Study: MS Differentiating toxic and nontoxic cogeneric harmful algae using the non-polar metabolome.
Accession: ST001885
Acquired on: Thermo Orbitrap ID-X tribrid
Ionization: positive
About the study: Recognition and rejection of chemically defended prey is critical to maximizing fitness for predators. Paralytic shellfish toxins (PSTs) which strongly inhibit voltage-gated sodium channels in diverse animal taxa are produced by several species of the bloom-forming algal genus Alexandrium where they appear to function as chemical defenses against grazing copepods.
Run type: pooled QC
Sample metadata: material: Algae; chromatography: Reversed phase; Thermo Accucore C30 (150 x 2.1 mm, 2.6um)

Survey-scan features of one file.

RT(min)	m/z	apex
1.32	697.341	2.6e6
1.32	720.417	1.1e6
1.32	383.279	5.8e5
1.34	304.300	2.9e6
1.34	510.342	1.1e6
1.34	958.552	9.0e5
1.34	283.227	7.2e5
1.34	484.400	5.7e5
1.35	328.285	1.5e6
1.35	474.342	8.0e5
1.36	514.374	6.9e5
1.39	342.300	3.1e6
1.39	297.242	1.8e6
1.39	384.347	1.2e6
1.39	444.368	1.0e6
1.39	398.363	7.1e5
1.40	279.232	7.5e5
1.41	492.353	2.9e6
1.41	297.326	1.5e6
1.42	416.337	9.7e5
1.42	493.280	9.0e5
1.42	458.288	8.1e5
1.42	536.358	6.5e5
1.42	500.335	6.1e5
1.43	533.272	4.3e6
1.43	349.237	3.0e6
1.43	556.348	2.9e6
1.43	372.311	2.1e6
1.43	257.190	9.9e5
1.43	511.290	8.4e5
1.43	414.358	8.3e5
1.43	277.216	6.3e5
1.43	498.379	6.0e5
1.43	399.253	5.6e5
1.44	692.416	8.6e5
1.46	486.379	9.7e5
1.46	630.442	7.3e5
1.47	586.416	1.0e6
1.47	500.395	5.7e5
1.48	542.390	1.5e6
1.48	498.364	1.2e6
1.48	472.363	1.2e6
1.48	458.384	6.6e5
1.49	512.395	7.6e5
1.49	454.337	6.4e5
1.49	484.363	6.0e5
1.50	718.401	2.4e6
1.50	506.369	9.9e5
1.52	502.337	2.4e6
1.52	332.331	7.5e5
1.52	479.261	6.3e5
1.52	544.384	5.9e5
1.52	536.358	3.3e6
1.52	398.326	2.4e6
1.52	342.300	2.0e6
1.52	474.306	1.7e6
1.52	335.258	1.3e6
1.53	388.212	1.4e6
1.53	442.389	8.4e5
1.53	513.306	6.5e5
1.53	428.373	6.2e5
1.54	400.342	4.6e6
1.54	351.253	2.3e6
1.54	535.288	2.1e6
1.54	512.358	1.7e6
1.54	558.364	1.6e6
1.54	355.284	1.4e6
1.55	267.172	3.0e6
1.55	386.326	1.3e6
1.55	303.195	7.7e5
1.55	354.277	7.2e5
1.56	646.326	6.4e5
1.57	484.324	1.5e6
1.58	400.306	1.6e6
1.58	476.358	9.6e5
1.58	426.358	9.5e5
1.58	907.698	8.3e5
1.58	763.492	6.1e5
1.58	353.269	6.0e5
1.58	741.479	5.5e5
1.59	454.389	7.6e5
1.59	440.373	7.2e5
1.59	468.405	5.8e5
1.60	332.331	2.2e6
1.60	456.368	1.1e6
1.61	316.321	2.6e6
1.61	384.274	8.5e5
1.62	412.306	1.9e6
1.62	454.353	1.0e6
1.62	539.366	6.2e5
1.63	517.353	7.7e5
1.63	546.364	6.9e5
1.63	1016.673	6.6e5
1.63	468.368	6.6e5
1.63	584.356	5.6e5
1.64	972.647	1.4e6
1.64	473.327	1.1e6
1.64	495.340	1.0e6
1.64	385.270	8.6e5
1.64	249.185	8.4e5
1.64	1053.722	5.7e5
1.64	277.180	4.7e6
1.64	358.259	2.7e6
1.64	928.621	2.4e6
1.64	363.214	2.2e6
1.64	680.379	2.0e6
1.64	708.411	2.0e6
1.64	295.190	8.8e5
1.64	356.316	8.6e5
1.64	451.314	7.9e5
1.65	884.594	3.7e6
1.65	311.258	7.0e5
1.65	472.340	6.7e5
1.66	421.233	1.4e6
1.68	205.086	1.6e6
1.68	301.141	1.4e6
1.68	354.984	1.2e6
1.69	660.489	1.5e6
1.69	704.516	7.5e5
1.70	616.463	3.0e6
1.70	625.392	5.9e5
1.72	1123.740	2.4e6
1.72	1145.722	1.0e6
1.73	556.348	3.5e6
1.73	489.340	1.1e6
1.73	516.389	7.5e5
1.73	377.269	6.6e5
1.73	533.366	5.9e5
1.74	444.332	3.5e6
1.74	512.416	1.3e6
1.74	423.332	1.2e6
1.74	400.306	1.1e6
1.74	337.237	6.5e5
1.75	401.287	4.5e6
1.75	445.314	2.8e6
1.75	354.264	1.3e6
1.75	472.363	1.2e6
1.75	357.261	3.0e6
1.75	422.384	1.9e6
1.75	466.410	1.0e6
1.76	308.280	3.5e6
1.76	520.384	7.4e5
1.76	436.400	6.3e5
1.77	313.235	1.1e6
1.77	378.358	5.8e5
1.79	708.411	2.6e6
1.79	692.416	1.7e6
1.79	664.384	1.4e6
1.80	384.347	2.8e6
1.80	680.379	2.3e6
1.80	339.289	1.8e6
1.80	476.358	1.8e6
1.80	386.326	1.1e6
1.80	440.410	1.1e6
1.80	486.415	7.5e5
1.80	482.332	6.4e5
1.81	426.394	1.9e6
1.81	834.579	5.7e5
1.82	544.363	2.3e6
1.82	790.552	8.6e5
1.82	458.384	6.5e5
1.83	746.526	1.9e6
1.83	612.411	1.9e6
1.84	702.500	2.9e6
1.84	564.390	1.3e6
1.85	658.474	4.8e6
1.85	414.358	1.8e6
1.86	284.331	3.2e6
1.86	448.290	3.1e6
1.86	403.233	1.5e6
1.86	898.610	8.6e5
1.86	456.405	8.3e5
1.86	425.215	7.8e5
1.86	484.400	7.7e5
1.86	514.410	7.3e5
1.86	679.276	6.1e5
1.86	500.395	5.9e5
1.86	574.326	5.8e5
1.86	942.636	5.6e5
1.86	490.337	5.5e5
1.87	810.557	1.6e6
1.87	854.584	1.3e6
1.87	360.362	7.1e5
1.87	528.426	7.1e5
1.87	351.253	5.5e5
1.87	370.332	1.5e6
1.88	766.531	2.3e6
1.88	325.274	1.0e6
1.88	531.350	8.9e5
1.88	412.378	7.4e5
1.88	554.426	6.2e5
1.89	482.369	4.7e6
1.89	438.343	2.9e6
1.89	307.227	2.7e6
1.89	722.505	2.6e6
1.89	352.285	1.4e6
1.89	466.374	1.1e6
1.89	443.298	1.0e6
1.89	510.400	8.8e5
1.89	534.400	8.8e5
1.89	512.356	8.7e5
1.89	487.324	7.3e5
1.89	275.201	5.9e5
1.90	641.188	4.1e6
1.90	678.479	2.9e6
1.90	394.316	1.3e6
1.90	712.442	1.3e6
1.90	399.272	8.4e5
1.90	701.246	6.5e5
1.90	626.426	6.5e5
1.91	634.452	2.8e6
1.91	422.348	1.0e6
1.91	426.358	8.1e5
1.91	355.284	6.4e5
1.91	582.364	6.0e5
1.92	590.426	3.0e6
1.92	297.242	8.4e5
1.92	482.420	7.4e5
1.92	279.232	6.6e5
1.92	378.321	5.7e5
1.93	647.175	8.3e5
1.93	702.442	7.6e5
1.94	607.183	4.1e6
1.94	546.400	2.5e6
1.94	685.251	1.9e6
1.94	360.362	1.7e6
1.94	625.193	1.3e6
1.94	468.405	7.6e5
1.94	730.441	7.5e5
1.94	402.358	7.3e5
1.94	581.399	6.7e5
1.94	642.220	6.4e5
1.94	666.220	6.3e5
1.94	1249.379	5.8e5
1.95	391.263	3.6e6
1.95	502.374	1.8e6
1.95	397.331	1.4e6
1.95	440.373	6.7e5
1.95	510.452	6.2e5
1.96	442.389	3.4e6
1.96	458.348	1.3e6
1.96	428.373	1.2e6
1.96	556.384	1.2e6
1.96	484.436	1.0e6
1.96	486.379	9.4e5
1.96	470.420	8.9e5
1.96	530.405	6.2e5
1.97	456.368	2.6e6
1.97	470.384	2.0e6
1.97	400.342	1.7e6
1.97	716.516	8.0e5
1.98	672.489	1.6e6
1.98	337.237	1.3e6
1.98	325.358	1.3e6
1.98	373.253	1.2e6
1.98	369.264	1.2e6
1.98	384.347	9.6e5
1.98	386.290	9.4e5
1.98	498.415	9.0e5
1.98	365.269	7.3e5
1.98	341.248	6.1e5
1.98	426.394	5.7e5
1.98	402.300	1.0e6
1.98	357.242	9.7e5
1.99	628.463	2.6e6
1.99	590.390	1.7e6
2.00	840.478	1.6e6
2.00	658.510	7.5e5
2.01	584.437	4.6e6
2.01	1001.722	2.2e6
2.01	864.626	8.0e5
2.01	652.442	7.6e5
2.01	173.448	6.7e5
2.01	908.652	6.2e5
2.02	574.395	2.7e6
2.02	535.321	2.0e6
2.02	614.484	7.9e5
2.02	728.425	7.8e5
2.03	540.411	4.4e6
2.03	1278.745	3.6e6
2.03	648.891	3.6e6
2.03	963.567	3.0e6
2.03	570.358	1.3e6
2.03	820.600	8.7e5
2.03	712.463	7.8e5
2.03	571.342	6.2e5
2.03	173.449	6.0e5
2.04	463.131	2.6e6
2.04	732.547	1.8e6
2.04	311.294	1.6e6
2.04	776.573	1.4e6
2.04	526.431	1.2e6
2.04	630.379	1.2e6
2.04	604.406	1.1e6
2.04	602.426	9.3e5
2.04	480.157	9.1e5
2.04	371.101	9.1e5
2.04	1306.777	7.9e5
2.04	445.120	7.9e5
2.04	752.474	6.5e5
2.04	1279.247	6.1e5
2.04	977.583	5.5e5
2.05	656.437	7.9e5
2.05	508.188	6.2e5
2.06	688.521	1.9e6
2.06	570.458	9.1e5
2.06	719.471	6.2e5
2.07	452.358	4.3e6
2.07	644.494	2.6e6
2.07	530.348	2.2e6
2.07	309.242	1.2e6
2.07	502.316	1.1e6
2.07	615.404	1.0e6
2.07	482.405	9.1e5
2.07	438.379	8.9e5
2.07	485.290	7.8e5
2.07	507.272	5.8e5
2.08	600.468	2.9e6
2.08	588.411	1.6e6
2.08	607.183	6.5e5
2.09	391.263	3.8e6
2.09	457.314	6.9e5
2.10	556.442	4.7e6
2.10	472.363	4.0e6
2.10	408.332	2.4e6
2.10	587.321	1.1e6
2.10	512.431	1.0e6
2.10	589.319	1.0e6
2.10	373.253	9.4e5
2.10	520.355	6.6e5
2.10	671.272	6.0e5
2.10	285.290	4.7e6
2.10	512.416	4.6e6
2.10	746.520	3.3e6
2.10	641.188	2.4e6
2.10	701.246	2.3e6
2.10	414.358	9.4e5
2.10	517.371	9.1e5
2.10	413.287	8.1e5
2.10	616.406	7.9e5
2.10	436.363	6.8e5
2.10	532.384	6.7e5
2.10	379.321	6.1e5
2.10	960.553	5.9e5
2.10	640.180	5.8e5
2.10	528.462	5.7e5
2.10	663.170	5.6e5
2.10	454.389	5.5e5
2.11	468.389	4.1e6
2.11	626.426	2.1e6
2.11	473.345	1.3e6
2.11	635.466	1.1e6
2.11	600.411	7.9e5
2.11	496.421	6.6e5
2.11	433.274	6.5e5
2.11	760.536	5.9e5
2.12	424.363	3.6e6
2.12	429.319	2.1e6
2.12	735.498	1.3e6
2.12	730.543	9.7e5
2.12	701.282	6.9e5
2.12	407.337	5.6e5
2.13	385.292	1.2e6
2.13	426.394	1.2e6
2.13	398.363	8.7e5
2.13	482.457	8.1e5
2.13	774.515	6.7e5
2.13	452.395	6.4e5
2.13	500.431	6.2e5
2.14	380.337	2.4e6
2.14	363.311	1.8e6
2.14	381.336	1.7e6
2.14	618.380	1.6e6
2.14	468.441	1.4e6
2.14	548.301	1.3e6
2.14	531.274	1.2e6
2.14	596.416	1.1e6
2.14	408.368	8.7e5
2.14	576.332	6.8e5
2.14	542.442	6.6e5
2.14	632.395	6.3e5
2.14	524.794	5.9e5
2.14	474.778	5.8e5
2.15	835.529	1.9e6
2.15	319.284	1.3e6
2.15	830.574	1.0e6
2.15	730.531	9.5e5
2.15	590.351	6.9e5
2.15	473.779	6.7e5
2.15	364.342	6.5e5
2.15	848.585	6.3e5
2.16	1278.745	3.2e6
2.16	403.284	3.0e6
2.16	654.458	2.4e6
2.16	686.505	1.7e6
2.16	870.573	1.6e6
2.16	1055.622	1.3e6
2.16	535.321	1.2e6
2.16	336.311	1.1e6
2.16	630.379	1.1e6
